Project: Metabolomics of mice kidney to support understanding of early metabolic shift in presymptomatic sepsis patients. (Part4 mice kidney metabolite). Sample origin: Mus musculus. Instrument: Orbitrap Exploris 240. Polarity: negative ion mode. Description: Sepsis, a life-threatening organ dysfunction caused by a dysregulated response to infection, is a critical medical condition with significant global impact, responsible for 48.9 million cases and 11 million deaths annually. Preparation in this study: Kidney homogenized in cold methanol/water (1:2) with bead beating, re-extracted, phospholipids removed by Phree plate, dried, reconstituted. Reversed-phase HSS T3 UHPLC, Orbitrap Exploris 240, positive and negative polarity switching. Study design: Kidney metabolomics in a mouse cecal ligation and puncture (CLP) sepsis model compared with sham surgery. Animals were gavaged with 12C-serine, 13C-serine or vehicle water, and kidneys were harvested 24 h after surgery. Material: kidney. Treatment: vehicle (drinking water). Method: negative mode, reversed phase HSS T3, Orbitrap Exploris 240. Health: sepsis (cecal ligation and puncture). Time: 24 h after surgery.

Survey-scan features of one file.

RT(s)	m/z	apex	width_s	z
62	114.989	7.4e5	4	1
64	68.996	7.8e5	7	-
65	112.986	2.4e7	3	1
65	96.970	2.0e7	3	-
65	164.957	6.5e6	3	-
65	248.960	4.9e6	3	-
65	270.900	3.8e6	3	-
65	213.086	3.8e6	3	-
65	78.959	3.6e6	3	-
65	128.960	3.4e6	3	-
65	254.926	3.3e6	3	-
65	264.934	3.1e6	3	-
65	180.973	2.7e6	3	1
65	338.888	2.6e6	3	-
65	354.862	2.1e6	3	-
65	286.874	2.0e6	3	-
65	332.922	2.0e6	3	-
65	316.948	1.7e6	3	-
65	145.098	1.5e6	3	-
65	322.914	1.5e6	3	-
65	180.931	1.2e6	3	-
65	232.944	9.5e5	3	-
65	196.947	9.3e5	3	-
65	186.939	9.2e5	3	-
65	216.928	8.9e5	3	-
65	198.918	6.9e5	3	-
65	370.836	6.8e5	3	-
66	92.928	3.5e6	2	-
66	102.957	2.6e6	3	-
66	94.925	2.4e6	2	-
66	154.928	1.4e6	3	-
66	110.899	6.7e5	2	-
66	170.902	6.4e5	3	-
67	197.808	3.8e7	3	1
67	195.811	3.1e7	3	-
67	215.033	2.4e7	3	-
67	160.842	1.3e7	2	1
67	164.836	4.3e6	2	1
67	201.802	3.7e6	3	-
67	193.816	1.9e6	3	-
67	239.017	1.8e6	3	1
67	171.006	1.5e6	5	-
67	158.847	7.0e5	3	-
67	205.840	6.1e5	3	-
67	196.811	6.1e5	2	-
67	207.837	5.9e5	3	-
68	225.062	4.7e6	4	1
68	104.035	4.4e6	3	1
68	179.056	2.0e6	3	1
68	202.079	1.6e6	5	1
68	181.966	1.5e6	3	-
68	132.868	1.1e6	7	-
68	134.865	8.3e5	7	-
68	124.007	3.5e7	3	1
68	132.030	1.3e7	3	1
68	78.959	6.0e6	3	-
68	154.062	3.1e6	3	1
68	271.004	1.8e6	3	-
68	249.022	1.8e6	3	-
68	271.827	1.8e6	3	-
68	273.824	1.6e6	3	-
68	235.850	1.4e6	3	-
68	113.024	1.1e6	2	1
68	286.978	9.2e5	3	-
68	237.847	8.9e5	3	-
68	88.040	8.0e5	4	-
68	131.046	7.9e5	3	-
68	175.025	5.7e5	3	-
69	193.035	1.5e7	4	1
69	110.985	7.6e6	4	-
69	131.035	1.1e6	4	1
69	103.004	6.6e5	4	-
69	318.050	5.6e5	3	-
70	188.941	2.0e6	5	1
70	157.931	1.5e6	4	-
70	191.020	1.4e6	5	1
70	185.947	1.1e6	4	-
70	233.930	6.3e5	5	-
70	168.981	5.9e5	3	-
70	231.932	2.5e7	4	-
70	187.942	2.1e7	4	-
70	232.931	2.7e6	4	1
70	229.937	1.2e6	4	1
70	143.952	8.7e5	5	-
70	175.942	7.5e5	4	-
70	189.940	5.9e5	5	-
71	195.051	5.6e7	3	1
71	324.094	4.8e6	3	-
71	177.041	1.0e6	3	-
72	145.062	2.2e6	3	1
72	74.025	1.3e6	3	-
72	173.104	9.3e6	3	1
72	118.051	6.9e6	3	1
72	131.083	2.7e6	3	1
72	175.072	1.9e6	3	-
72	219.062	1.0e6	3	1
73	165.041	3.3e6	5	1
73	245.043	1.3e6	3	1
73	189.052	6.0e5	3	-
74	146.046	3.2e7	3	1
74	385.116	3.1e6	2	-
74	128.035	2.5e6	3	1
74	383.100	1.4e6	3	1
74	102.056	1.2e6	3	1
74	384.120	7.8e5	2	-
74	126.905	2.0e7	3	-
74	371.137	2.9e6	3	-
74	316.739	2.6e6	3	-
74	355.105	1.8e6	3	1
74	325.095	1.5e6	3	1
74	318.738	1.2e6	3	-
74	308.984	9.6e5	3	-
74	94.981	7.9e5	3	-
74	370.140	7.0e5	3	-
75	217.049	3.4e6	3	1
75	224.804	1.0e6	5	-
75	226.801	7.3e5	3	-
76	139.985	1.0e7	3	1
76	135.030	2.6e6	3	1
76	369.121	1.0e6	3	-
76	341.126	9.4e5	3	-
76	181.072	7.1e6	4	1
76	194.104	1.7e6	3	1
77	151.061	2.6e6	3	1
77	197.067	7.1e5	3	-
78	89.025	1.2e6	11	-
78	256.050	6.8e5	5	1
78	205.083	2.4e6	3	-
78	203.068	1.0e6	4	1
78	164.039	1.0e6	3	-
79	256.059	2.7e6	3	1
79	68.996	1.7e6	8	-
79	155.874	8.8e5	3	-
79	161.009	7.9e5	3	-
79	214.997	7.5e5	3	-
79	293.013	6.2e5	3	-
79	244.142	6.2e5	3	-
79	157.872	5.8e5	3	-
80	365.049	6.3e6	3	1
80	347.038	1.9e6	2	-
80	149.046	1.3e6	5	1
80	224.804	1.0e6	3	-
80	329.028	9.3e5	2	-
80	395.096	8.2e5	3	-
80	146.939	8.1e5	10	-
80	226.801	6.3e5	4	-
80	185.022	1.6e8	3	1
80	371.051	2.6e7	3	1
80	231.932	9.2e6	5	-
80	406.112	8.3e6	4	1
80	187.942	7.6e6	5	-
80	110.985	6.0e6	3	1
80	202.079	1.5e6	3	1
80	152.996	1.0e6	3	-
80	232.931	9.5e5	5	1
80	188.941	6.9e5	5	1
81	279.945	1.3e6	3	1
81	611.000	9.6e5	3	-
81	284.947	8.6e5	4	-
81	374.856	6.7e5	2	-
81	797.029	5.8e5	3	-
82	191.020	5.6e5	5	-
82	422.107	1.6e6	5	1
82	132.868	8.9e5	9	-
82	134.865	7.3e5	9	-
82	309.887	6.9e5	3	-
83	334.076	6.0e5	5	-
84	189.088	2.1e6	3	1
84	215.160	6.2e5	3	-
84	206.103	8.0e5	3	1
85	261.073	8.1e5	3	1
86	160.842	6.6e5	5	1
86	273.910	1.2e6	3	-
86	275.907	6.8e5	3	-
88	231.932	4.5e6	3	-
88	112.986	4.2e6	15	1
88	256.059	3.5e6	3	1
88	334.076	2.1e6	3	1
88	159.078	1.9e6	3	1
88	219.099	1.1e6	3	1
88	380.168	9.7e5	3	-
88	328.037	7.9e5	3	-
89	87.009	1.6e6	3	1
89	308.099	9.8e5	3	1
89	146.939	6.0e5	3	-
90	68.996	1.2e6	19	-
90	149.046	1.2e6	3	1
90	89.024	1.0e6	16	-
91	273.910	1.2e6	3	1
91	237.934	8.4e5	3	1
91	155.874	5.9e5	3	-
92	225.897	7.3e5	3	-
92	135.902	6.0e5	3	-
92	215.869	5.8e5	2	-
93	88.040	3.3e6	3	1
93	130.062	1.1e6	3	-
93	145.931	9.7e5	5	-
93	216.099	6.4e5	2	1
93	272.027	6.2e5	3	1
94	189.088	1.5e6	2	-
94	274.105	8.7e5	4	-
94	173.009	6.6e5	3	-
94	305.013	2.0e6	3	1
94	226.997	1.5e6	3	1
96	166.018	5.7e5	3	-
96	133.014	5.8e6	3	1
96	115.004	7.7e5	3	1
98	275.089	8.9e5	3	1
99	125.873	7.2e5	4	-
104	125.873	1.3e6	8	1
104	100.934	5.9e5	3	-
105	225.897	1.7e6	10	1
105	135.902	1.4e6	11	1
105	215.869	1.3e6	10	1
106	235.926	1.8e6	11	1
106	207.931	6.4e5	11	1
106	201.136	6.1e5	3	1
106	178.978	8.0e5	13	-
106	206.973	7.2e5	13	-
108	145.931	1.7e6	26	1
109	227.115	9.6e5	3	1
110	332.068	5.8e6	3	1
110	231.932	1.9e6	10	-
110	187.942	1.6e6	9	-
110	403.141	1.4e6	3	1
110	449.147	1.3e6	3	1
110	288.078	1.2e6	3	1
110	217.004	1.1e6	3	-
110	378.073	1.1e6	3	1
110	262.002	7.6e5	3	1
110	270.010	5.6e5	3	-
111	260.994	1.2e6	6	-
115	203.104	1.8e6	3	1
115	327.969	7.2e5	3	1
119	317.937	6.3e5	4	1
123	215.869	1.4e6	10	1
123	125.873	1.4e6	11	1
123	225.897	1.3e6	12	1
123	135.902	1.1e6	14	-
123	205.840	6.4e5	7	1
124	89.024	2.5e6	3	-
125	243.968	1.0e7	2	-
125	173.963	1.9e6	2	-
125	244.968	1.2e6	2	1
125	171.947	9.2e5	3	-
125	155.952	7.7e5	2	-
126	227.937	5.6e5	4	-
126	89.024	3.1e7	4	1
126	187.042	3.0e6	4	1
126	231.967	2.7e6	5	1
126	186.046	7.6e5	4	-
127	231.099	1.4e6	3	1
133	217.119	1.1e6	4	1
138	225.897	1.6e6	8	1
138	215.869	1.4e6	7	1
138	125.873	1.4e6	8	-
138	127.870	8.8e5	8	1
138	100.934	8.6e5	4	-
140	396.012	3.0e6	3	1
140	231.932	1.5e6	6	-
140	292.966	1.5e6	4	-
140	187.942	1.2e6	6	-
140	148.044	1.1e6	4	1
140	442.017	1.0e6	3	1
140	451.905	5.8e5	4	1
141	68.996	9.7e5	7	-
145	100.934	8.9e5	3	-
150	111.020	2.6e6	5	1
150	178.978	7.6e5	28	1
150	206.973	6.4e5	28	-
151	205.840	8.6e5	9	1
152	125.873	1.8e6	14	1
153	215.868	2.0e6	14	-
153	225.897	1.8e6	15	1
153	135.902	1.6e6	25	-
153	217.866	1.2e6	14	-
157	262.929	1.3e6	7	-
157	252.900	2.6e6	6	1
157	288.877	1.7e6	5	1
158	128.035	4.4e6	4	1
158	345.966	1.4e6	4	1
158	309.989	8.6e5	4	1
158	381.943	7.0e5	4	1
160	272.958	6.4e5	7	-
164	258.182	1.2e6	4	1
167	125.873	1.5e6	11	-
172	287.926	3.6e6	6	1
172	297.955	1.7e6	5	1
172	307.984	1.1e6	5	1
179	100.934	9.7e5	4	-
183	245.114	1.1e6	5	1
186	187.109	1.2e6	5	1
188	205.840	6.0e5	55	-
188	207.837	6.0e5	55	-
189	127.870	1.0e6	56	1
192	89.024	5.6e5	27	-
194	215.869	1.8e6	56	-
194	125.873	1.6e6	55	1
197	100.934	9.6e5	3	-
205	217.866	1.2e6	55	-
210	197.902	5.8e5	56	1
211	225.897	2.2e6	56	-
211	207.931	8.4e5	77	1
214	173.093	5.8e5	5	1
217	227.894	7.1e5	56	-
227	244.130	7.4e5	5	1
229	167.021	5.8e5	5	1
231	360.099	3.3e6	4	1
231	275.010	1.8e6	6	-
231	406.104	9.2e5	4	1
231	231.020	5.9e5	4	1
231	68.996	8.3e5	10	-
236	207.837	5.9e5	7	-
236	215.869	1.7e6	8	1
236	125.873	1.5e6	8	-
236	127.870	9.7e5	8	1
242	285.073	1.7e6	5	-
242	380.224	1.3e6	4	1
242	426.230	7.7e5	4	1
246	215.869	1.7e6	5	-
246	217.866	1.1e6	5	1
246	197.902	5.7e5	6	1
247	235.926	2.7e6	19	1
247	225.897	2.3e6	6	1
247	135.902	2.0e6	19	-
247	137.899	6.3e5	18	-
249	145.931	2.8e6	86	1
249	275.010	2.2e6	7	-
251	406.104	2.7e6	6	1
251	316.109	1.3e6	6	1
252	360.099	6.4e6	6	1
252	491.194	2.6e6	5	1
252	445.188	1.4e6	5	1
252	276.018	1.3e6	5	1
252	231.020	1.1e6	6	1
252	576.283	8.0e5	3	1
252	350.070	5.8e5	5	1
252	265.989	5.7e5	5	1
253	89.024	6.9e5	26	-
256	217.119	1.5e6	5	1
257	135.031	1.4e7	3	1
257	235.926	2.5e6	10	1
257	206.973	6.3e5	10	-
257	207.931	6.2e5	10	1
259	117.019	1.1e6	3	1
260	225.897	1.4e6	8	1
260	135.902	1.1e6	10	1
261	215.869	7.4e5	5	1
261	125.873	6.4e5	4	1
264	217.119	1.9e7	3	1
264	231.932	2.5e6	4	-
264	187.942	2.2e6	4	-
264	68.996	1.5e6	6	-
264	187.109	9.0e5	3	-
265	180.067	2.6e6	3	1
265	267.099	1.6e6	3	1
266	302.136	7.4e5	3	1
266	286.188	2.2e6	3	1
268	219.081	8.5e5	3	1
270	225.897	1.3e6	8	1
270	215.868	7.5e5	6	1
270	125.873	7.1e5	4	1
271	89.024	5.9e5	19	-
272	369.099	9.7e5	3	1
273	245.114	2.5e6	3	1
274	151.026	1.0e7	3	1
274	265.019	6.7e5	4	1
275	258.146	1.2e6	3	1
275	295.094	5.6e5	3	-
276	231.135	1.8e6	3	1
276	281.114	6.8e5	3	1
277	357.055	6.7e6	3	1
277	243.062	4.3e6	3	1
277	279.039	3.2e6	3	1
277	359.109	1.1e6	3	1
277	367.927	1.1e6	3	1
277	306.058	1.0e6	3	1
277	387.985	1.0e6	3	1
277	377.956	7.8e5	3	1
277	115.040	6.6e5	3	1
277	289.068	5.8e5	3	-
277	219.081	8.9e5	3	1
279	245.114	4.7e6	3	1
280	336.060	1.4e6	3	1
281	258.146	4.7e6	3	1
283	225.897	1.3e6	4	1
283	215.869	9.1e5	3	-
283	125.873	8.3e5	3	1
283	217.866	6.0e5	3	-
283	68.996	1.6e6	35	1
283	145.931	1.4e6	34	-
283	135.902	1.1e6	5	1
283	178.978	9.7e5	36	1
283	206.973	9.6e5	36	1
285	231.135	7.7e6	3	1
285	269.126	1.6e6	3	1
285	356.000	1.1e6	3	1
285	366.029	8.8e5	3	1
285	376.057	7.9e5	3	1
285	187.109	6.6e5	3	-
